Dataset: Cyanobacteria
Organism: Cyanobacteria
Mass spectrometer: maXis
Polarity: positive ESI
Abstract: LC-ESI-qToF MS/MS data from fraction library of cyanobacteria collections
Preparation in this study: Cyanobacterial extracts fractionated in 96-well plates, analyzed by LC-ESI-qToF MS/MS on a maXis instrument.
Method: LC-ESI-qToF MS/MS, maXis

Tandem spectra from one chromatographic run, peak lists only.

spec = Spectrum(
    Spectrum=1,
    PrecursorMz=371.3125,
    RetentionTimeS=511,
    peaks=[(186.791, 43), (187.105, 38), (187.144, 35), (189.063, 40), (196.224, 37), (217.122, 34), (219.130, 37), (225.014, 37), (226.950, 34), (255.088, 45), (257.120, 56), (271.132, 38), (275.231, 34), (278.098, 34), (300.978, 34), (304.263, 37), (306.162, 38), (310.941, 45), (311.162, 38), (314.183, 43), (315.234, 41), (316.172, 56), (339.194, 41), (344.183, 36), (354.046, 47), (364.796, 39), (369.241, 89), (369.293, 100)]
)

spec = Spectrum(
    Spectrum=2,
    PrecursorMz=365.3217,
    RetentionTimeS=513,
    peaks=[(131.088, 12), (137.057, 12), (149.092, 64), (158.963, 31), (165.093, 14), (166.096, 14), (171.122, 12), (221.150, 16), (222.157, 50), (223.163, 18), (227.160, 14), (237.147, 27), (238.144, 12), (251.164, 26), (262.149, 13), (263.161, 100), (264.165, 17), (265.172, 12), (278.191, 13), (299.195, 24), (316.200, 13), (319.223, 22), (320.257, 21), (338.341, 12), (347.263, 12), (348.264, 15), (363.168, 12), (363.265, 15)]
)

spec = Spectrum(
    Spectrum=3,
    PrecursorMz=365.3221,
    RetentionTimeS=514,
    peaks=[(97.944, 7), (109.040, 6), (119.865, 7), (123.041, 6), (125.016, 6), (137.096, 5), (138.009, 6), (149.091, 10), (151.071, 6), (163.123, 6), (180.109, 7), (181.111, 6), (201.054, 6), (224.167, 7), (226.951, 6), (227.959, 8), (233.151, 6), (234.164, 6), (235.126, 7), (239.153, 8), (251.158, 17), (254.043, 5), (263.160, 100), (264.163, 19), (264.199, 5), (347.256, 14), (348.258, 7), (363.248, 9)]
)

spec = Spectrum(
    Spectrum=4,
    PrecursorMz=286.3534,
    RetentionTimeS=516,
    peaks=[(90.915, 64), (100.001, 61), (105.066, 69), (119.084, 69), (120.089, 66), (123.081, 57), (129.074, 67), (139.110, 66), (196.120, 60), (202.034, 63), (220.926, 94), (220.954, 64), (224.161, 100), (232.913, 53), (244.139, 81), (246.099, 53), (255.129, 71), (266.101, 87), (268.296, 79)]
)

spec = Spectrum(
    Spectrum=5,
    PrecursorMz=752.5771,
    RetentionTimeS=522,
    peaks=[(140.065, 7), (145.103, 8), (159.116, 11), (193.195, 7), (205.075, 7), (215.181, 11), (226.948, 8), (236.077, 8), (245.234, 7), (271.240, 11), (345.161, 6), (353.241, 18), (362.929, 7), (366.248, 7), (413.263, 100), (414.266, 23), (416.221, 13), (417.225, 8), (429.275, 8), (453.153, 10), (495.307, 7), (583.363, 7), (691.967, 7), (692.250, 8), (749.085, 7), (749.494, 17), (750.424, 7), (750.496, 7)]
)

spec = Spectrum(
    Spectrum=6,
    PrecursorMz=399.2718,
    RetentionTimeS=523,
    peaks=[(141.960, 78), (176.189, 92), (219.098, 59), (220.939, 82), (226.959, 78), (231.124, 86), (271.259, 69), (273.121, 92), (283.148, 78), (299.199, 75), (300.188, 82), (308.866, 80), (341.264, 96), (342.880, 84), (357.830, 96), (361.158, 100), (397.248, 69), (397.275, 78), (397.413, 78)]
)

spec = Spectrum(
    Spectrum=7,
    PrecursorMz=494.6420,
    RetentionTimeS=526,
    peaks=[(91.889, 39), (135.051, 40), (136.054, 39), (188.096, 43), (217.113, 47), (220.103, 49), (223.070, 43), (226.949, 67), (235.127, 38), (242.275, 38), (243.278, 41), (270.315, 42), (276.202, 38), (282.078, 39), (288.923, 100), (295.170, 45), (297.181, 44), (314.207, 38), (352.683, 44), (353.162, 46), (381.138, 39), (383.267, 39), (391.222, 39), (413.267, 40), (418.898, 39), (419.309, 40), (436.880, 47), (485.844, 40)]
)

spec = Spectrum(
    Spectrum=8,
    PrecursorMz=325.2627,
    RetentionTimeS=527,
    peaks=[(123.118, 80), (173.091, 62), (179.176, 75), (214.916, 61), (219.212, 67), (235.900, 61), (241.147, 66), (258.129, 92), (261.208, 66), (279.227, 100), (282.900, 61), (283.008, 57), (286.272, 85), (305.159, 57), (323.149, 57), (323.202, 43), (323.251, 84)]
)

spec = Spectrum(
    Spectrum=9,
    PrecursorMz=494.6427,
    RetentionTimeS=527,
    peaks=[(47.985, 67), (119.079, 53), (145.098, 49), (207.956, 45), (217.016, 59), (224.018, 62), (226.941, 53), (233.184, 55), (235.124, 54), (247.086, 56), (259.128, 62), (260.812, 47), (266.205, 54), (270.312, 71), (282.235, 60), (288.921, 100), (289.927, 46), (294.879, 54), (345.191, 53), (373.206, 69), (405.289, 47), (432.841, 58), (437.300, 46), (437.816, 50), (449.812, 49), (452.251, 55), (455.159, 49), (491.338, 47)]
)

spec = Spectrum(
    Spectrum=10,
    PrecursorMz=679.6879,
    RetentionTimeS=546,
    peaks=[(149.093, 6), (163.146, 6), (189.120, 6), (205.084, 7), (226.955, 5), (247.020, 5), (280.155, 5), (303.260, 6), (309.268, 6), (310.263, 6), (320.286, 7), (324.277, 6), (325.170, 5), (329.267, 6), (330.265, 7), (331.271, 5), (337.240, 17), (347.218, 7), (351.284, 100), (352.288, 22), (353.298, 6), (367.254, 5), (411.411, 5), (503.206, 6), (512.427, 9), (529.888, 6), (563.881, 5), (658.482, 5)]
)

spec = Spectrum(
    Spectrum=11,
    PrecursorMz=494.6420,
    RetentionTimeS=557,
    peaks=[(116.048, 38), (128.138, 32), (158.958, 32), (193.111, 38), (226.875, 39), (226.950, 56), (242.277, 38), (245.107, 43), (258.194, 34), (259.164, 31), (270.316, 53), (275.096, 36), (288.888, 38), (350.199, 35), (355.275, 34), (355.391, 38), (363.038, 39), (381.288, 100), (394.236, 44), (405.234, 44), (412.830, 32), (424.354, 31), (425.351, 43), (428.225, 39), (455.129, 81), (456.134, 37), (456.176, 32), (471.795, 32)]
)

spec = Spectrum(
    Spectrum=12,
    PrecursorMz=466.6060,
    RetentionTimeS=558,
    peaks=[(109.110, 28), (140.067, 21), (161.116, 22), (184.845, 27), (194.088, 25), (209.043, 20), (225.197, 21), (233.099, 20), (242.286, 31), (246.121, 27), (269.055, 24), (287.179, 28), (299.168, 26), (335.189, 25), (347.793, 21), (352.159, 23), (352.299, 22), (378.207, 20), (391.219, 50), (392.234, 45), (417.279, 33), (418.278, 23), (422.368, 20), (432.303, 100), (432.669, 21), (433.297, 45), (464.281, 23), (465.062, 26)]
)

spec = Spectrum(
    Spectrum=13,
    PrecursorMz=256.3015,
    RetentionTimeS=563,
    peaks=[(93.097, 87), (102.090, 69), (109.105, 83), (132.837, 73), (144.134, 87), (188.977, 54), (195.909, 83), (207.168, 79), (213.120, 100), (214.127, 75), (215.208, 94), (237.036, 75), (239.300, 85), (254.155, 85), (256.298, 96)]
)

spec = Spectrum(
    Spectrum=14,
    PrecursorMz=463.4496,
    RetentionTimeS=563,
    peaks=[(137.059, 40), (145.096, 54), (146.854, 35), (149.096, 37), (151.074, 34), (155.174, 31), (158.963, 35), (165.133, 39), (167.062, 38), (221.114, 33), (226.950, 39), (257.197, 34), (323.154, 38), (330.906, 53), (334.803, 35), (397.265, 36), (421.350, 34), (425.171, 33), (431.233, 38), (432.301, 28), (459.370, 32), (460.284, 39), (460.344, 38), (461.237, 32), (461.306, 100)]
)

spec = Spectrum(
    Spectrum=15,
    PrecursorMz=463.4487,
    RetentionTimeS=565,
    peaks=[(51.039, 46), (97.066, 37), (122.091, 38), (167.065, 55), (199.094, 46), (213.082, 55), (226.956, 53), (242.278, 100), (251.035, 39), (255.126, 47), (288.925, 43), (319.215, 46), (321.677, 40), (322.020, 37), (330.898, 47), (351.249, 51), (367.156, 53), (386.343, 43), (391.221, 41), (392.242, 49), (404.362, 40), (406.208, 49), (421.296, 40), (423.169, 41), (429.523, 46), (432.291, 98), (445.363, 84), (449.306, 38)]
)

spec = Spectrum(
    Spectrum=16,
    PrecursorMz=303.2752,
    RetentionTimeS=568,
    peaks=[(107.083, 50), (119.086, 42), (121.095, 38), (122.100, 44), (123.114, 39), (137.103, 35), (161.125, 34), (179.821, 40), (188.035, 43), (199.026, 43), (214.169, 43), (223.169, 34), (238.059, 35), (251.179, 46), (259.201, 30), (260.205, 36), (263.315, 42), (283.989, 33), (285.208, 48), (301.162, 41), (301.208, 100)]
)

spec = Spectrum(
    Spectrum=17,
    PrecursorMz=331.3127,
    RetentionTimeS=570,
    peaks=[(105.066, 38), (120.093, 38), (121.100, 53), (126.890, 36), (129.070, 45), (130.064, 38), (133.099, 46), (145.099, 95), (149.093, 62), (149.131, 57), (157.099, 47), (158.103, 36), (161.095, 36), (161.130, 56), (163.115, 36), (170.009, 38), (171.118, 34), (175.112, 35), (176.160, 44), (185.128, 59), (189.159, 44), (201.158, 60), (205.160, 38), (207.132, 85), (247.165, 69), (257.187, 45), (285.219, 100), (286.055, 44)]
)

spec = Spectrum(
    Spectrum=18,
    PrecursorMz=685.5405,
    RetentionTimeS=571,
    peaks=[(143.854, 65), (149.135, 100), (153.093, 59), (158.961, 61), (175.147, 79), (226.952, 70), (332.298, 64), (350.747, 70), (352.209, 67), (353.237, 71), (357.277, 56), (362.942, 67), (373.949, 74), (377.089, 62), (381.310, 71), (417.815, 74), (502.894, 58), (516.383, 58), (532.366, 73), (554.872, 64), (579.529, 65), (592.999, 83), (624.529, 62), (643.260, 61), (649.393, 68), (651.347, 68), (683.458, 58), (683.969, 86)]
)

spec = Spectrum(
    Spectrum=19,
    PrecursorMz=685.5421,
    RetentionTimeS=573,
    peaks=[(144.074, 84), (154.088, 69), (165.020, 67), (165.127, 69), (189.123, 87), (197.975, 78), (220.934, 69), (226.957, 76), (235.103, 71), (249.084, 73), (261.131, 73), (357.194, 69), (360.240, 67), (366.908, 84), (371.233, 71), (376.154, 89), (434.894, 67), (441.201, 82), (488.849, 71), (542.234, 69), (589.451, 69), (619.425, 82), (619.604, 82), (629.388, 67), (664.445, 100), (666.793, 84), (682.691, 87), (682.785, 100)]
)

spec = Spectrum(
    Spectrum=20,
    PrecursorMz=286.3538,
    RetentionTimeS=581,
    peaks=[(90.973, 61), (122.860, 51), (123.116, 58), (128.099, 68), (129.069, 58), (158.960, 59), (169.128, 72), (208.061, 59), (220.931, 100), (221.948, 54), (225.162, 61), (226.167, 55), (243.131, 52), (261.037, 51), (268.291, 45), (274.896, 56), (280.164, 49), (284.291, 42), (284.321, 99)]
)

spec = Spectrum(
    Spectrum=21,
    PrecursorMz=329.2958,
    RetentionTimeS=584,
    peaks=[(106.076, 34), (131.084, 38), (133.101, 36), (137.145, 38), (145.101, 67), (147.112, 33), (168.035, 33), (168.097, 39), (169.059, 41), (173.107, 36), (182.122, 41), (192.127, 39), (201.168, 36), (202.168, 33), (215.138, 32), (221.150, 56), (253.194, 38), (255.880, 47), (283.163, 33), (285.221, 100), (286.306, 50), (290.895, 41), (293.017, 35), (314.263, 33), (321.720, 33), (325.232, 37), (326.745, 32), (327.227, 64)]
)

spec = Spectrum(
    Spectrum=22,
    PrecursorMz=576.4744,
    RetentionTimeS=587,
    peaks=[(157.099, 75), (158.958, 86), (184.894, 86), (193.166, 81), (216.929, 74), (226.950, 74), (242.922, 65), (270.274, 100), (304.906, 91), (306.888, 100), (350.974, 70), (361.295, 77), (371.168, 79), (374.885, 75), (380.797, 63), (381.014, 88), (424.916, 72), (439.890, 93), (440.261, 89), (441.302, 81), (442.302, 84), (442.888, 81), (529.235, 82), (541.818, 77), (565.254, 95), (570.186, 65), (572.680, 79), (574.424, 68)]
)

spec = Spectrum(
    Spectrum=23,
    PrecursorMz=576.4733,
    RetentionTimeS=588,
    peaks=[(131.084, 41), (158.962, 52), (226.954, 42), (243.929, 55), (246.191, 40), (256.892, 40), (263.127, 47), (271.130, 51), (273.149, 61), (287.092, 47), (308.889, 44), (353.115, 51), (362.220, 41), (382.844, 45), (388.841, 60), (417.195, 45), (442.888, 54), (453.436, 46), (483.773, 47), (510.846, 44), (524.837, 42), (540.362, 45), (544.827, 44), (551.112, 49), (565.394, 70), (565.910, 47), (573.354, 41), (573.905, 100)]
)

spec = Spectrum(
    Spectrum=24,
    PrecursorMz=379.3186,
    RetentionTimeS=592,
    peaks=[(130.080, 94), (135.051, 96), (144.093, 86), (147.095, 90), (155.085, 96), (161.131, 86), (184.888, 80), (221.869, 71), (226.941, 84), (244.914, 90), (283.249, 71), (310.881, 73), (312.899, 82), (332.806, 76), (351.861, 90), (377.324, 73), (377.761, 100)]
)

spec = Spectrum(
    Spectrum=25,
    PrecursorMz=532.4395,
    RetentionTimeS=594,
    peaks=[(143.087, 63), (188.096, 49), (207.948, 50), (221.141, 46), (226.951, 64), (232.125, 46), (280.087, 49), (281.090, 46), (299.117, 43), (357.293, 46), (360.891, 51), (362.925, 89), (369.189, 54), (397.083, 45), (430.919, 49), (443.274, 43), (465.294, 55), (466.338, 52), (468.800, 45), (472.786, 45), (485.924, 46), (487.285, 61), (499.905, 49), (513.196, 50), (522.372, 45), (523.947, 48), (529.372, 100), (530.360, 43)]
)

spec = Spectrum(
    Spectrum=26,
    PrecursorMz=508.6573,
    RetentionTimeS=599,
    peaks=[(147.119, 73), (158.965, 67), (163.077, 71), (164.876, 87), (183.028, 85), (189.085, 77), (210.111, 75), (221.126, 71), (226.949, 100), (231.134, 69), (242.890, 83), (254.280, 90), (258.270, 90), (262.900, 73), (284.846, 73), (306.886, 90), (336.260, 85), (338.278, 92), (371.163, 87), (372.879, 98), (427.360, 71), (440.858, 73), (464.511, 90), (465.378, 96), (471.793, 79), (486.831, 81), (499.363, 87), (506.524, 73)]
)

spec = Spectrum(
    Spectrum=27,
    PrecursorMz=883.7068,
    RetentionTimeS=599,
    peaks=[(106.951, 34), (158.965, 37), (173.096, 34), (187.109, 55), (226.947, 100), (229.120, 67), (245.150, 34), (295.125, 37), (311.158, 34), (323.203, 36), (345.189, 34), (353.163, 36), (380.198, 35), (413.266, 40), (436.256, 38), (447.243, 76), (463.291, 70), (515.309, 44), (529.300, 42), (530.292, 36), (545.313, 37), (563.395, 41), (629.347, 47), (665.400, 38), (829.778, 40), (865.577, 43), (881.578, 65), (882.104, 37)]
)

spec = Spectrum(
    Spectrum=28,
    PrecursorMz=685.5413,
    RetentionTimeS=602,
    peaks=[(217.238, 44), (227.002, 100), (242.988, 34), (271.046, 34), (351.377, 74), (352.395, 38), (354.337, 40), (354.363, 38), (357.898, 34), (361.322, 38), (385.412, 35), (386.378, 37), (414.983, 37), (481.339, 36), (484.449, 35), (500.377, 45), (526.504, 41), (527.341, 55), (567.035, 39), (593.856, 35), (616.637, 39), (620.578, 45), (641.928, 36), (648.709, 40), (650.556, 35), (665.642, 35), (681.839, 35), (683.595, 41)]
)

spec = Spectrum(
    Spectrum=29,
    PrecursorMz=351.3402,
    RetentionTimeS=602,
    peaks=[(192.156, 45), (228.741, 46), (294.096, 47), (307.271, 49), (313.386, 53), (330.783, 42), (331.388, 37), (349.272, 100), (349.382, 49)]
)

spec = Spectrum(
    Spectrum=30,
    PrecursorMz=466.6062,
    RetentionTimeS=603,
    peaks=[(131.114, 44), (159.036, 46), (184.951, 49), (187.077, 58), (191.225, 56), (213.034, 48), (225.169, 46), (227.112, 53), (229.184, 51), (230.929, 58), (265.004, 61), (267.134, 48), (277.255, 46), (288.257, 54), (289.215, 46), (308.861, 54), (317.370, 49), (322.852, 67), (325.903, 52), (329.326, 62), (341.299, 54), (343.280, 67), (352.380, 100), (373.231, 54), (423.333, 49), (437.373, 52), (456.525, 46), (464.680, 49)]
)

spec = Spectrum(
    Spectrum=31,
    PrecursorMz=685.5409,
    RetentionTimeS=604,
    peaks=[(95.019, 58), (161.207, 73), (227.060, 63), (240.304, 62), (266.212, 73), (275.299, 63), (323.311, 58), (342.160, 62), (365.076, 65), (465.319, 60), (481.427, 60), (496.509, 58), (551.109, 68), (602.080, 58), (620.896, 62), (621.729, 65), (650.722, 100), (663.076, 58), (664.630, 75), (665.780, 68), (682.988, 73), (683.805, 57)]
)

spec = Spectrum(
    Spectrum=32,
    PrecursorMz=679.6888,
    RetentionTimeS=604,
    peaks=[(122.027, 57), (159.041, 45), (190.983, 46), (195.163, 47), (201.056, 44), (203.207, 44), (214.189, 41), (227.063, 79), (271.264, 40), (285.799, 44), (303.346, 45), (321.024, 46), (349.223, 48), (376.083, 49), (439.353, 54), (439.416, 53), (447.116, 42), (495.513, 53), (495.565, 52), (509.466, 45), (511.081, 45), (551.602, 67), (616.746, 42), (643.243, 44), (649.743, 44), (663.791, 100), (675.809, 47), (677.783, 68)]
)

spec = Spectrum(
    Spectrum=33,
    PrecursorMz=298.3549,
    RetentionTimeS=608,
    peaks=[(184.985, 100), (195.238, 81), (207.234, 88), (215.909, 78), (284.340, 61)]
)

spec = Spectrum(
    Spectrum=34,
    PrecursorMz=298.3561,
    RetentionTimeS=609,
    peaks=[(129.087, 46), (160.049, 56), (184.980, 100), (185.983, 52), (189.180, 44), (200.250, 44), (265.320, 55), (284.263, 45), (294.925, 51), (296.356, 61)]
)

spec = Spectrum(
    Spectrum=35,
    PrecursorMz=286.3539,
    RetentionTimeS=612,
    peaks=[(53.915, 75), (98.119, 64), (103.128, 76), (121.160, 63), (125.163, 64), (141.986, 76), (155.068, 66), (156.183, 61), (187.172, 61), (187.240, 73), (215.994, 59), (217.982, 61), (256.323, 100), (266.322, 66), (284.165, 64)]
)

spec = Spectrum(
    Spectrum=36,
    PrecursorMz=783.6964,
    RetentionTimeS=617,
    peaks=[(145.174, 15), (150.979, 13), (171.081, 10), (184.162, 13), (190.110, 11), (196.102, 10), (227.056, 32), (301.285, 21), (302.290, 11), (307.053, 12), (349.160, 13), (351.985, 11), (374.356, 10), (382.983, 10), (392.852, 10), (413.465, 100), (414.471, 30), (431.128, 10), (479.538, 10), (507.316, 13), (511.112, 13), (513.072, 12), (647.178, 13), (650.130, 11), (650.797, 11), (685.758, 16), (779.901, 14), (781.899, 10)]
)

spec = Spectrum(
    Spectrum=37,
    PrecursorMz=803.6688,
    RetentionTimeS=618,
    peaks=[(301.290, 11), (413.470, 100), (414.473, 30), (415.478, 7)]
)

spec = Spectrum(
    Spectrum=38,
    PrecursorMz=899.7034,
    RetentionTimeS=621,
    peaks=[(145.093, 52), (145.139, 40), (201.179, 41), (204.898, 41), (227.063, 100), (229.234, 44), (230.238, 70), (255.297, 42), (257.231, 43), (285.320, 68), (296.285, 62), (308.317, 40), (335.336, 51), (363.373, 63), (365.425, 44), (378.365, 43), (395.371, 88), (416.484, 43), (431.135, 42), (433.475, 44), (479.457, 45), (525.591, 39), (649.730, 65), (666.609, 46), (735.878, 44), (896.187, 39), (897.976, 60), (898.147, 40)]
)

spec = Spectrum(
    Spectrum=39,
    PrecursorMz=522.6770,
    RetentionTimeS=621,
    peaks=[(184.978, 72), (190.196, 74), (252.999, 44), (318.056, 62), (321.027, 49), (391.053, 70), (405.479, 57), (413.469, 51), (419.350, 69), (457.065, 57), (478.777, 59), (479.775, 59), (520.615, 62), (520.835, 100), (521.019, 64), (521.060, 77)]
)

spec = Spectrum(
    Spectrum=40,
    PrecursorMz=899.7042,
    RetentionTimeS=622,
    peaks=[(138.084, 39), (201.119, 37), (211.171, 57), (227.064, 60), (243.250, 76), (243.295, 39), (266.096, 43), (271.301, 39), (289.274, 40), (295.275, 55), (315.347, 39), (329.336, 37), (330.381, 45), (363.363, 78), (379.363, 65), (381.428, 49), (395.371, 57), (395.469, 37), (413.471, 46), (429.451, 40), (429.503, 40), (475.523, 37), (487.580, 39), (489.552, 39), (493.259, 41), (767.878, 62), (800.154, 50), (866.988, 100)]
)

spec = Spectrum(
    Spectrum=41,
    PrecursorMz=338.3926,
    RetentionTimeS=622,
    peaks=[(93.118, 92), (97.113, 73), (121.161, 100), (125.158, 81), (128.165, 98), (135.069, 96), (135.180, 98), (139.178, 85), (193.172, 85), (297.277, 69), (319.386, 87)]
)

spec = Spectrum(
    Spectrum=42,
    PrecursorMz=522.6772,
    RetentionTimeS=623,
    peaks=[(113.146, 61), (181.213, 64), (184.979, 100), (191.158, 49), (198.188, 54), (200.969, 53), (204.012, 53), (253.001, 58), (273.315, 61), (321.015, 74), (323.018, 50), (389.040, 56), (396.032, 64), (419.458, 64), (520.063, 57), (520.841, 53)]
)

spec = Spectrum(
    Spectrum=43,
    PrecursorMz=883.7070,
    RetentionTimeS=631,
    peaks=[(161.141, 23), (191.198, 24), (197.190, 24), (218.235, 29), (227.060, 100), (229.229, 74), (243.186, 26), (257.281, 23), (261.265, 35), (272.304, 32), (310.296, 30), (311.279, 34), (327.383, 25), (328.372, 23), (353.342, 27), (378.139, 30), (379.371, 46), (380.371, 24), (428.490, 23), (463.464, 30), (479.536, 31), (480.485, 25), (494.802, 31), (516.571, 37), (583.670, 36), (723.380, 24), (733.838, 30), (881.988, 57)]
)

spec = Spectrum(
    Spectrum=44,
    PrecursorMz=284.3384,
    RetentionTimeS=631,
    peaks=[(112.138, 93), (197.160, 66), (202.962, 70), (218.177, 70), (219.891, 93), (220.979, 84), (243.242, 100), (244.000, 75), (245.130, 84), (256.751, 79), (262.015, 73), (284.337, 66)]
)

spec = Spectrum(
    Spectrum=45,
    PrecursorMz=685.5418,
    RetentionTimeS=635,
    peaks=[(135.071, 53), (159.038, 39), (217.032, 50), (219.827, 68), (227.060, 69), (243.134, 69), (246.176, 63), (249.225, 57), (253.302, 62), (281.032, 49), (285.059, 51), (302.318, 58), (318.056, 53), (349.312, 73), (359.427, 74), (405.448, 62), (424.980, 58), (425.103, 66), (428.674, 53), (429.107, 49), (465.452, 62), (527.078, 49), (618.887, 100), (624.332, 58), (651.661, 57), (651.742, 66), (683.773, 51), (683.983, 88)]
)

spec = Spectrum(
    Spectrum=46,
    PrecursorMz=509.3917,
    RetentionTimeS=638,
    peaks=[(170.090, 43), (223.276, 31), (227.059, 80), (242.932, 31), (277.308, 33), (300.368, 31), (307.041, 100), (309.048, 78), (363.963, 43), (375.066, 44), (376.068, 32), (376.129, 37), (377.068, 33), (389.065, 35), (413.466, 54), (436.320, 36), (441.363, 31), (441.512, 58), (443.100, 33), (454.018, 49), (463.037, 42), (475.053, 34), (478.491, 40), (490.710, 33), (497.676, 33), (499.178, 47), (502.439, 46), (507.597, 36)]
)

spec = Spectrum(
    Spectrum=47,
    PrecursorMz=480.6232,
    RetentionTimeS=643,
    peaks=[(159.040, 45), (177.169, 50), (241.301, 37), (279.326, 44), (359.972, 43), (404.905, 37), (410.734, 53), (414.086, 40), (420.953, 49), (441.508, 100), (442.510, 97), (464.775, 43), (468.486, 47), (478.701, 53)]
)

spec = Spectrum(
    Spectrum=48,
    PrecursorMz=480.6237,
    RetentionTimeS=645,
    peaks=[(130.873, 35), (176.036, 41), (227.144, 42), (228.072, 31), (232.237, 38), (265.036, 45), (275.241, 34), (328.752, 38), (365.653, 46), (410.989, 35), (413.446, 48), (413.479, 32), (439.367, 34), (439.486, 35), (441.509, 100), (442.509, 67), (443.516, 32), (450.444, 32), (478.763, 27)]
)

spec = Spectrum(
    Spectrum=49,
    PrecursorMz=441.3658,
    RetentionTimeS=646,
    peaks=[(163.019, 32), (201.044, 31), (227.055, 35), (251.135, 37), (303.134, 39), (309.048, 34), (315.009, 33), (399.174, 36), (438.217, 35), (438.687, 37), (438.719, 79), (438.976, 25), (439.256, 33), (439.488, 100), (439.536, 51), (439.709, 72)]
)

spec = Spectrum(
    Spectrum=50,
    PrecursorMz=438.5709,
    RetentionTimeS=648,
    peaks=[(187.227, 65), (189.180, 69), (227.056, 100), (288.832, 62), (294.182, 68), (299.199, 50), (301.317, 60), (302.320, 60), (369.367, 49), (371.339, 68), (392.034, 76), (431.115, 62)]
)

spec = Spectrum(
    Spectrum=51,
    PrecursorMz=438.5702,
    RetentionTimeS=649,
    peaks=[(135.181, 82), (145.983, 87), (185.976, 68), (207.205, 73), (213.270, 82), (293.366, 78), (331.313, 58), (342.030, 100), (364.205, 65), (370.761, 70), (399.472, 62), (406.714, 80), (436.714, 67)]
)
